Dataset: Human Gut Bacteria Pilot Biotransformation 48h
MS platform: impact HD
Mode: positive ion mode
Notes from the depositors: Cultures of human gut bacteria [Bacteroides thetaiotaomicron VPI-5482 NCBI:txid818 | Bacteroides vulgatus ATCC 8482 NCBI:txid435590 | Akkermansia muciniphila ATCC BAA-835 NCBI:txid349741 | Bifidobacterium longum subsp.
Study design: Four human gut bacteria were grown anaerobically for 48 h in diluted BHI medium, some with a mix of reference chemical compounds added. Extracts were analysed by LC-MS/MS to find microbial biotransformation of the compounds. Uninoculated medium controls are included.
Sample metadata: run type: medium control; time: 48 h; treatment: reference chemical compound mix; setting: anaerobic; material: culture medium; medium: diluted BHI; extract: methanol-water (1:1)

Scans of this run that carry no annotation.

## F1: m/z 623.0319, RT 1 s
          m/z rel. int. (%)
===========================
     289.9439             6
     331.9540            10
     351.9594             8
     353.9553             6
     393.9713            20
     413.9752            13
     415.9717            14
     455.9883            18
     457.9843             6
     475.9937            23
     477.9889            38
     478.9898             4
     540.0055           100
     541.0081            10
     558.0171            34
     559.0187             4
     623.0320            91

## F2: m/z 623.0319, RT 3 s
          m/z rel. int. (%)
===========================
     289.9425             5
     331.9528             9
     351.9598             9
     353.9556             6
     393.9706            21
     413.9762            12
     415.9733            13
     455.9868            18
     457.9847             4
     475.9933            21
     477.9897            40
     540.0057           100
     541.0089            11
     558.0170            38
     623.0316           100

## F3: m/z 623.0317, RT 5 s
          m/z rel. int. (%)
===========================
     289.9403             5
     291.9371             5
     331.9533            12
     351.9607             9
     353.9550             5
     393.9710            23
     395.9657             4
     413.9758            14
     415.9723            12
     455.9863            19
     457.9856             6
     475.9937            19
     477.9900            36
     540.0061           100
     541.0086             9
     558.0168            39
     623.0323            95

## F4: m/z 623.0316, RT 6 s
          m/z rel. int. (%)
===========================
     289.9434             6
     291.9384             5
     331.9528            10
     333.9524             4
     351.9614             7
     353.9549             5
     393.9698            22
     395.9669             5
     413.9779            13
     415.9737            13
     455.9877            18
     457.9827             6
     475.9930            23
     477.9890            35
     478.9876             4
     540.0054           100
     541.0067             9
     558.0164            36
     559.0175             5
     623.0323            99

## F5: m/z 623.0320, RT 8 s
          m/z rel. int. (%)
===========================
     289.9428             6
     331.9527            10
     351.9605             7
     353.9549             4
     393.9695            21
     413.9786            15
     415.9725            15
     455.9870            16
     457.9825             5
     475.9927            21
     477.9898            37
     540.0063            96
     541.0078            10
     558.0163            34
     623.0324           100

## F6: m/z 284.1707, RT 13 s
          m/z rel. int. (%)
===========================
      80.9487             5
      84.0445             2
      84.0814             2
     110.0709            13
     116.9881             2
     117.0583             2
     138.9061             2
     148.9648             3
     150.0116             2
     151.0829             2
     155.0429             2
     156.0763             4
     164.0310             3
     164.9288           100
     168.9651             2
     169.0923             4
     180.9042            11
     186.9123             2
     191.0744            20
     192.0834             3
     214.0056             5

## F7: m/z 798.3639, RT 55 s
          m/z rel. int. (%)
===========================
     155.0805             9
     187.1077             7
     244.1295             9
     268.1291            10
     284.1241             8
     325.1510             5
     327.1295             7
     331.1609             6
     345.1421             5
     357.1769            16
     424.1828             9
     442.1935            15
     454.2299           100
     455.2324            22
     511.2508            26
     512.2524             7
     594.2542             6
     612.2704            17
     612.2876            15
     613.2844             5
     780.3532             7
     798.3638            71

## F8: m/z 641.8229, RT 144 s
          m/z rel. int. (%)
===========================
      70.0660             8
     129.1019             6
     155.0814             7
     187.1077             6
     217.1184            45
     229.1547             7
     235.1189             8
     244.1291             8
     269.1066            17
     314.1714           100
     315.1745            18
     328.2227            12
     357.1771             9
     363.1793            12
     380.1732            17
     380.6745             9
     397.1663            15
     471.2439             6
     485.2416            10
     485.7403             5
     573.3159             9
     641.8231            12

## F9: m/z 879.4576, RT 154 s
          m/z rel. int. (%)
===========================
     127.0863             3
     155.0813             7
     183.1488             4
     187.1078             4
     256.1292             5
     268.1293             5
     325.1510             5
     341.2182             4
     357.1775            11
     426.2348             4
     454.2300            89
     455.2329            19
     456.2370             4
     495.2927             4
     505.2782             4
     511.2517            47
     512.2550            12
     523.2886            11
     693.3570             7
     721.3885            13
     722.3912             5
     879.4584           100

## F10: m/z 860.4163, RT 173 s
          m/z rel. int. (%)
===========================
     171.0762            11
     188.1035             7
     203.1030            24
     212.1028             8
     229.1553            15
     230.1143             6
     256.1664             8
     260.1241             7
     266.1133             8
     284.1605             8
     351.2034            18
     373.1725           100
     374.1754            18
     375.1714             8
     379.1982             7
     440.2494            18
     460.2563            10
     488.2513             9
     496.2775             7
     656.3260            24
     657.3262             7
     860.4166            19

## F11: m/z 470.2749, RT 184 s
          m/z rel. int. (%)
===========================
      70.0655            12
      86.0962             2
     110.0713             1
     116.0705             1
     120.0803             4
     127.0863             3
     132.1022             1
     155.0814             4
     183.1488             4
     201.1246             1
     211.1434             1
     217.1335            26
     218.1370             2
     229.1548           100
     230.1583            10
     245.1286             8
     254.1524             1
     342.2035             3
     342.7043             1
     376.2243             5
     410.2517             3
     467.2732             2

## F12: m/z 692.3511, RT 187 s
          m/z rel. int. (%)
===========================
      70.0655             4
     110.0710            14
     178.1334             4
     183.1493             9
     211.1440            10
     223.1554            38
     224.1577             5
     229.1547           100
     230.1578            13
     251.1503            47
     252.1529             8
     342.2387             4
     364.1868            10
     380.1650             4
     428.2139             7
     433.2923             4
     439.2922            24
     440.2958             7
     461.2878            17
     462.2905             5
     689.4352            32
     690.4379            16
